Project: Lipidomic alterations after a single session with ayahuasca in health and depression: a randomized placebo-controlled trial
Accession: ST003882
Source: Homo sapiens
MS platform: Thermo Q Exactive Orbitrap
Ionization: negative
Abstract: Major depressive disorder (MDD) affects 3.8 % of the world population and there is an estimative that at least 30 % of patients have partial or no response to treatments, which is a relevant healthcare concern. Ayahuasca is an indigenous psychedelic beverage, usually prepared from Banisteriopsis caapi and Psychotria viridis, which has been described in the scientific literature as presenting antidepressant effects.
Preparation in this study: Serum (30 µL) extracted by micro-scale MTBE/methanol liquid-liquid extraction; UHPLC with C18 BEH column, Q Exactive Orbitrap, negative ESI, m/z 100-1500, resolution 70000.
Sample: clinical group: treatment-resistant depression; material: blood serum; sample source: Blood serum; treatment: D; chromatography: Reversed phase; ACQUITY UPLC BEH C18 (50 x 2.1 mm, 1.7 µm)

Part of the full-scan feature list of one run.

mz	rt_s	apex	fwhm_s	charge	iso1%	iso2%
165.067	693	1.9e5	5	-	-	-
847.652	694	2.9e5	22	1	70	-
280.979	694	2.8e5	89	-	-	-
299.113	694	2.1e5	7	-	-	-
172.106	694	1.8e5	9	-	-	-
369.128	694	2.6e5	14	-	-	-
170.911	694	2.5e5	27	-	-	-
347.208	694	2.4e5	49	-	-	-
353.270	694	1.9e5	7	-	-	-
392.156	694	1.9e5	6	-	-	-
745.781	695	3.4e5	6	1	65	-
145.087	695	1.8e5	8	-	-	-
295.095	695	1.8e5	6	-	-	-
389.290	696	2.4e5	43	-	-	-
233.103	696	2.3e5	7	-	-	-
383.143	696	3.1e5	44	-	-	-
459.224	696	2.4e5	4	-	-	-
358.962	697	3.0e5	57	-	-	-
409.405	697	2.3e5	12	-	-	-
297.170	697	2.1e5	11	-	-	-
169.051	697	1.9e5	6	-	-	-
494.224	697	1.7e5	5	-	-	-
180.067	697	1.5e5	8	-	-	-
759.796	698	2.8e5	9	-	-	-
112.077	698	2.3e5	6	-	-	-
283.118	698	2.3e5	8	-	-	-
465.987	698	2.3e5	17	-	-	-
467.205	698	2.1e5	8	-	-	-
385.260	698	1.9e5	12	-	-	-
577.593	699	2.7e5	5	-	-	-
669.295	699	2.3e5	4	-	-	-
483.173	699	2.0e5	10	-	-	-
397.162	699	1.7e5	10	-	-	-
335.127	699	1.7e5	11	-	-	-
355.011	699	1.7e5	6	-	-	-
287.045	699	2.3e5	40	-	-	-
413.327	699	2.2e5	10	-	-	-
351.252	699	2.0e5	10	-	-	-
365.236	699	1.9e5	15	-	-	-
197.118	699	1.7e5	6	-	-	-
126.092	699	1.7e5	14	-	-	-
153.023	699	1.7e5	9	-	-	-
275.114	699	1.5e5	6	-	-	-
202.997	700	3.0e5	7	-	-	-
101.061	700	2.2e5	33	-	-	-
271.155	700	2.2e5	24	-	-	-
149.061	700	2.0e5	12	-	-	-
387.275	700	1.9e5	8	-	-	-
231.124	700	1.9e5	9	-	-	-
399.275	700	1.8e5	6	-	-	-
385.187	701	3.0e5	91	-	-	-
501.271	701	2.2e5	7	-	-	-
450.198	701	2.0e5	5	-	-	-
127.040	701	2.0e5	19	-	-	-
255.088	701	2.0e5	7	-	-	-
531.317	701	1.9e5	15	-	-	-
668.603	701	1.7e5	5	-	-	-
143.035	701	2.8e5	19	-	-	-
787.827	701	2.4e5	4	-	-	-
311.127	701	2.3e5	10	-	-	-
487.291	702	2.9e5	81	-	-	-
343.140	702	2.8e5	26	-	-	-
141.012	702	2.4e5	7	-	-	-
329.197	702	2.2e5	24	-	-	-
144.111	702	2.0e5	29	-	-	-
320.110	702	2.0e5	9	-	-	-
227.054	702	1.8e5	7	-	-	-
309.153	702	1.5e5	7	-	-	-
309.205	703	3.3e5	82	-	-	-
501.307	703	2.7e5	34	-	-	-
131.071	703	2.5e5	7	-	-	-
126.905	703	2.4e5	12	-	-	-
325.142	703	2.3e5	16	-	-	-
423.421	703	2.1e5	14	-	-	-
211.059	703	2.0e5	12	-	-	-
409.405	703	1.9e5	3	-	-	-
201.150	703	1.9e5	8	-	-	-
397.200	703	1.6e5	8	-	-	-
383.281	704	3.8e5	9	-	-	-
287.187	704	3.7e5	104	-	-	-
269.176	704	3.3e5	64	-	-	-
531.283	704	3.0e5	64	-	-	-
523.256	704	2.6e5	9	-	-	-
447.271	704	2.3e5	12	-	-	-
519.149	704	2.2e5	32	-	-	-
145.087	704	1.8e5	4	-	-	-
166.087	704	1.7e5	6	-	-	-
790.539	704	3.2e5	11	-	-	-
379.198	704	2.8e5	80	-	-	-
433.281	704	1.8e5	6	-	-	-
591.572	704	1.7e5	12	-	-	-
187.098	705	4.2e5	89	-	-	-
172.142	705	3.9e5	99	-	-	-
325.165	705	2.0e5	15	-	-	-
187.061	705	1.6e5	8	-	-	-
110.976	706	2.4e5	18	-	-	-
291.145	706	2.3e5	10	-	-	-
441.018	706	2.1e5	8	-	-	-
264.161	706	2.1e5	12	-	-	-
494.341	706	1.9e5	9	-	-	-
361.224	707	4.1e5	37	-	-	-
366.271	707	3.9e5	114	-	-	-
415.197	707	3.7e5	84	-	-	-
267.124	707	2.2e5	6	-	-	-
495.442	707	2.1e5	9	-	-	-
198.976	707	1.8e5	9	-	-	-
377.182	707	1.7e5	6	-	-	-
141.022	708	2.7e5	11	-	-	-
457.281	708	2.5e5	89	-	-	-
137.061	708	2.2e5	51	-	-	-
349.142	708	1.8e5	16	-	-	-
429.249	709	3.3e5	73	-	-	-
473.278	709	4.0e5	48	-	-	-
489.271	709	3.2e5	76	-	-	-
409.405	709	2.8e5	25	-	-	-
253.144	709	2.7e5	70	-	-	-
233.103	709	2.4e5	6	-	-	-
509.421	709	2.2e5	9	-	-	-
169.051	709	2.0e5	7	-	-	-
438.198	709	1.7e5	7	-	-	-
345.228	710	4.0e5	79	-	-	-
327.145	710	3.2e5	84	-	-	-
375.239	710	3.0e5	83	-	-	-
517.302	710	3.0e5	86	-	-	-
297.171	710	2.7e5	4	-	-	-
501.271	710	2.7e5	10	-	-	-
377.218	710	2.5e5	68	-	-	-
475.175	710	2.3e5	25	-	-	-
371.280	710	2.1e5	8	-	-	-
668.603	710	2.0e5	22	-	-	-
483.174	710	2.0e5	14	-	-	-
687.363	710	1.9e5	4	-	-	-
231.124	710	1.9e5	12	-	-	-
477.325	710	1.8e5	5	-	-	-
355.322	710	1.7e5	5	-	-	-
411.348	711	4.3e5	72	-	-	-
373.223	711	3.8e5	17	-	-	-
311.223	711	2.9e5	90	-	-	-
353.306	711	2.7e5	29	-	-	-
509.356	711	2.6e5	39	-	-	-
470.279	711	2.6e5	6	-	-	-
359.244	711	2.2e5	35	-	-	-
499.291	711	1.9e5	7	-	-	-
415.271	711	1.8e5	6	-	-	-
151.076	711	1.7e5	5	-	-	-
315.181	712	4.0e5	98	-	-	-
425.327	712	3.5e5	77	-	-	-
391.198	712	3.1e5	92	-	-	-
313.275	712	2.7e5	10	-	-	-
445.208	712	2.4e5	36	-	-	-
523.256	712	1.7e5	6	-	-	-
279.101	712	1.6e5	4	-	-	-
381.374	712	4.3e5	16	-	-	-
271.192	712	3.2e5	102	-	-	-
403.270	712	3.1e5	37	-	-	-
385.223	712	2.9e5	33	-	-	-
549.525	712	2.7e5	83	-	-	-
517.265	712	2.4e5	9	-	-	-
313.202	712	2.2e5	6	-	-	-
261.171	712	2.0e5	7	-	-	-
313.239	713	3.6e5	112	-	-	-
141.053	713	2.3e5	13	-	-	-
471.260	713	2.0e5	29	-	-	-
264.161	713	1.9e5	4	-	-	-
433.280	713	1.9e5	6	-	-	-
225.150	713	1.7e5	12	-	-	-
214.153	714	2.9e5	97	-	-	-
125.097	714	2.8e5	6	-	-	-
353.343	714	2.0e5	12	-	-	-
403.234	715	3.9e5	69	-	-	-
141.023	715	2.9e5	14	-	-	-
477.271	715	2.9e5	57	-	-	-
385.260	715	2.2e5	9	-	-	-
317.124	715	2.0e5	14	-	-	-
467.205	715	2.0e5	15	-	-	-
294.179	716	3.7e5	78	-	-	-
461.240	716	3.6e5	76	-	-	-
329.197	716	2.5e5	9	-	-	-
352.213	716	2.3e5	45	-	-	-
165.067	716	2.3e5	23	-	-	-
489.191	716	2.1e5	25	-	-	-
255.088	716	1.9e5	6	-	-	-
296.066	717	3.6e5	66	-	-	-
461.276	717	3.3e5	43	-	-	-
214.109	717	2.7e5	60	-	-	-
355.176	717	2.3e5	52	-	-	-
315.254	717	2.3e5	34	-	-	-
394.271	717	2.2e5	9	-	-	-
443.229	717	2.1e5	19	-	-	-
168.030	717	2.1e5	24	-	-	-
427.234	717	1.9e5	5	-	-	-
433.208	717	4.1e5	61	-	-	-
401.254	717	2.3e5	61	-	-	-
413.254	717	1.6e5	3	-	-	-
343.176	718	4.2e5	104	-	-	-
337.205	718	2.2e5	20	-	-	-
321.156	719	2.7e5	101	-	-	-
311.127	719	2.6e5	12	-	-	-
643.555	719	2.5e5	27	-	-	-
399.275	719	2.2e5	12	-	-	-
392.157	719	1.9e5	7	-	-	-
447.224	720	3.5e5	73	-	-	-
453.395	720	3.2e5	79	-	-	-
319.176	720	3.1e5	84	-	-	-
153.092	720	3.1e5	111	-	-	-
661.549	720	2.6e5	45	-	-	-
487.255	720	2.6e5	76	-	-	-
287.045	720	2.2e5	9	-	-	-
369.192	720	2.2e5	34	-	-	-
377.182	720	2.1e5	5	-	-	-
400.998	720	2.1e5	4	-	-	-
397.224	720	2.1e5	14	-	-	-
321.111	720	2.0e5	29	-	-	-
292.192	720	1.9e5	6	-	-	-
459.260	720	4.0e5	72	-	-	-
405.213	720	4.0e5	85	-	-	-
197.082	720	2.8e5	24	-	-	-
323.169	720	2.3e5	6	-	-	-
395.184	720	2.0e5	9	-	-	-
297.207	720	1.9e5	5	-	-	-
283.228	721	2.8e5	41	-	-	-
311.150	721	2.4e5	22	-	-	-
149.061	721	2.4e5	7	-	-	-
337.142	721	2.2e5	15	-	-	-
145.087	721	2.1e5	13	-	-	-
150.002	721	2.0e5	8	-	-	-
264.161	721	2.0e5	9	-	-	-
438.198	721	1.9e5	4	-	-	-
394.173	722	3.5e5	117	-	-	-
436.183	722	2.3e5	20	-	-	-
257.052	722	2.2e5	7	-	-	-
320.110	722	2.1e5	16	-	-	-
361.187	722	4.2e5	117	-	-	-
197.963	722	2.9e5	61	-	-	-
431.192	722	2.2e5	20	-	-	-
457.999	722	1.8e5	7	-	-	-
355.153	722	1.8e5	8	-	-	-
261.134	723	3.2e5	93	-	-	-
229.144	724	3.8e5	74	-	-	-
503.286	724	3.6e5	26	-	-	-
475.255	725	3.9e5	108	-	-	-
473.239	725	3.0e5	85	-	-	-
311.259	725	3.0e5	90	-	-	-
297.171	725	2.8e5	11	-	-	-
387.239	725	2.6e5	6	-	-	-
432.951	725	2.1e5	5	-	-	-
247.119	725	2.0e5	14	-	-	-
427.307	725	2.0e5	12	-	-	-
380.158	725	1.8e5	7	-	-	-
389.218	725	4.2e5	43	-	-	-
367.285	725	3.3e5	81	-	-	-
450.198	725	3.2e5	20	-	-	-
315.254	725	2.9e5	18	-	-	-
777.615	725	2.8e5	10	-	-	-
443.229	725	2.6e5	21	-	-	-
341.306	725	2.2e5	12	-	-	-
313.175	726	3.3e5	75	-	-	-
141.022	726	2.7e5	8	-	-	-
131.071	726	2.6e5	17	-	-	-
418.216	726	2.5e5	33	-	-	-
228.041	726	2.4e5	12	-	-	-
355.212	726	2.1e5	6	-	-	-
477.233	726	2.0e5	7	-	-	-
194.989	726	2.0e5	12	-	-	-
149.061	726	1.9e5	6	-	-	-
269.103	726	1.8e5	7	-	-	-
371.280	727	2.7e5	16	-	-	-
351.158	727	2.0e5	17	-	-	-
331.213	727	1.6e5	4	-	-	-
660.554	728	3.5e5	99	-	-	-
507.478	728	3.8e5	45	-	-	-
323.221	728	2.9e5	108	-	-	-
419.265	728	2.9e5	44	-	-	-
382.341	728	2.7e5	47	-	-	-
413.327	728	2.3e5	9	-	-	-
481.222	728	1.9e5	5	-	-	-
303.181	729	3.3e5	93	-	-	-
495.442	729	2.8e5	44	-	-	-
409.332	729	2.4e5	68	-	-	-
303.145	730	4.1e5	101	-	-	-
459.327	730	4.0e5	18	-	-	-
133.992	730	3.3e5	72	-	-	-
285.171	730	3.2e5	82	-	-	-
329.233	730	3.1e5	90	-	-	-
415.271	730	2.6e5	14	-	-	-
445.208	730	2.5e5	47	-	-	-
357.228	730	2.4e5	87	-	-	-
208.016	730	2.3e5	38	-	-	-
351.252	730	2.2e5	20	-	-	-
366.994	730	2.0e5	5	-	-	-
395.147	730	1.7e5	7	-	-	-
225.150	730	1.6e5	8	-	-	-
367.358	730	4.3e5	52	-	-	-
285.271	730	4.3e5	70	-	-	-
187.134	730	3.6e5	57	-	-	-
429.213	730	3.5e5	54	-	-	-
345.192	730	3.5e5	80	-	-	-
213.113	730	3.3e5	88	-	-	-
166.087	730	2.9e5	53	-	-	-
256.200	730	2.8e5	90	-	-	-
206.155	730	2.6e5	26	-	-	-
139.076	730	2.6e5	78	-	-	-
245.176	730	2.3e5	14	-	-	-
422.205	730	2.3e5	11	-	-	-
501.271	730	2.1e5	4	-	-	-
151.077	730	1.7e5	6	-	-	-
287.114	731	4.3e5	72	-	-	-
457.245	731	4.2e5	42	-	-	-
341.270	731	3.7e5	103	-	-	-
327.191	731	3.7e5	108	-	-	-
325.238	731	3.7e5	63	-	-	-
561.327	731	3.3e5	102	-	-	-
387.166	731	3.2e5	71	-	-	-
327.218	731	3.1e5	64	-	-	-
427.234	731	3.0e5	6	-	-	-
509.352	731	3.0e5	12	-	-	-
389.291	731	2.9e5	50	-	-	-
141.022	731	2.8e5	9	-	-	-
231.124	731	2.7e5	62	-	-	-
395.184	731	2.7e5	7	-	-	-
661.548	731	2.7e5	53	-	-	-
353.306	731	2.7e5	10	-	-	-
536.271	731	2.5e5	5	-	-	-
371.244	731	2.3e5	12	-	-	-
359.244	731	2.3e5	33	-	-	-
438.198	731	2.2e5	3	-	-	-
383.317	731	2.1e5	53	-	-	-
387.276	731	2.1e5	24	-	-	-
100.934	731	2.0e5	12	-	-	-
395.353	731	2.0e5	9	-	-	-
353.216	731	2.0e5	21	-	-	-
199.134	732	3.4e5	122	-	-	-
459.224	732	2.7e5	34	-	-	-
282.252	732	2.4e5	21	-	-	-
519.149	732	2.2e5	33	-	-	-
257.052	732	2.0e5	5	-	-	-
129.031	732	2.0e5	9	-	-	-
337.206	732	1.9e5	6	-	-	-
323.127	732	1.7e5	6	-	-	-
447.271	733	2.1e5	15	-	-	-
241.181	733	3.3e5	67	-	-	-
325.201	733	3.2e5	96	-	-	-
341.160	733	2.6e5	10	-	-	-
321.111	733	2.4e5	8	-	-	-
243.087	733	2.3e5	32	-	-	-
291.145	733	2.0e5	21	-	-	-
168.030	733	1.9e5	4	-	-	-
489.233	733	1.8e5	7	-	-	-
591.279	733	1.8e5	6	-	-	-
287.150	734	3.6e5	89	-	-	-
213.016	734	3.4e5	85	-	-	-
293.080	734	2.1e5	7	-	-	-
302.999	734	2.1e5	5	-	-	-
767.541	734	2.1e5	18	-	-	-
125.995	735	2.8e5	118	-	-	-
311.150	735	2.7e5	36	-	-	-
203.093	735	2.4e5	66	-	-	-
501.307	735	2.2e5	6	-	-	-
233.103	735	2.3e5	53	-	-	-
165.067	735	2.3e5	27	-	-	-
387.239	735	2.0e5	12	-	-	-
149.061	735	1.9e5	21	-	-	-
253.085	735	1.9e5	7	-	-	-
221.155	735	1.8e5	8	-	-	-
473.279	736	4.2e5	35	-	-	-
467.374	736	1.8e5	4	-	-	-
341.233	737	4.2e5	87	-	-	-
283.155	737	3.2e5	98	-	-	-
313.202	737	2.6e5	8	-	-	-
127.040	737	2.6e5	38	-	-	-
283.119	737	2.6e5	44	-	-	-
257.240	737	2.6e5	49	-	-	-
343.140	737	2.5e5	23	-	-	-
329.197	737	2.3e5	41	-	-	-
341.306	737	2.2e5	5	-	-	-
270.252	738	3.6e5	80	-	-	-
173.118	738	3.5e5	133	-	-	-
313.130	738	2.9e5	100	-	-	-
385.223	738	2.6e5	22	-	-	-
169.051	738	2.5e5	38	-	-	-
141.023	738	2.4e5	5	-	-	-
357.156	738	2.3e5	12	-	-	-
144.111	738	2.1e5	16	-	-	-
111.045	738	1.6e5	21	-	-	-
311.127	738	2.7e5	20	-	-	-
150.002	738	2.0e5	12	-	-	-
452.214	738	1.9e5	12	-	-	-
122.033	738	1.6e5	6	-	-	-
245.139	739	3.3e5	73	-	-	-
353.174	739	2.4e5	20	-	-	-
214.189	739	1.7e5	17	-	-	-
269.140	740	3.5e5	33	-	-	-
171.066	740	2.8e5	98	-	-	-
403.270	740	2.7e5	20	-	-	-
117.056	740	2.5e5	59	-	-	-
112.077	740	2.5e5	74	-	-	-
517.265	740	2.3e5	7	-	-	-
489.191	740	2.3e5	6	-	-	-
501.271	740	2.2e5	9	-	-	-
383.353	740	1.8e5	7	-	-	-
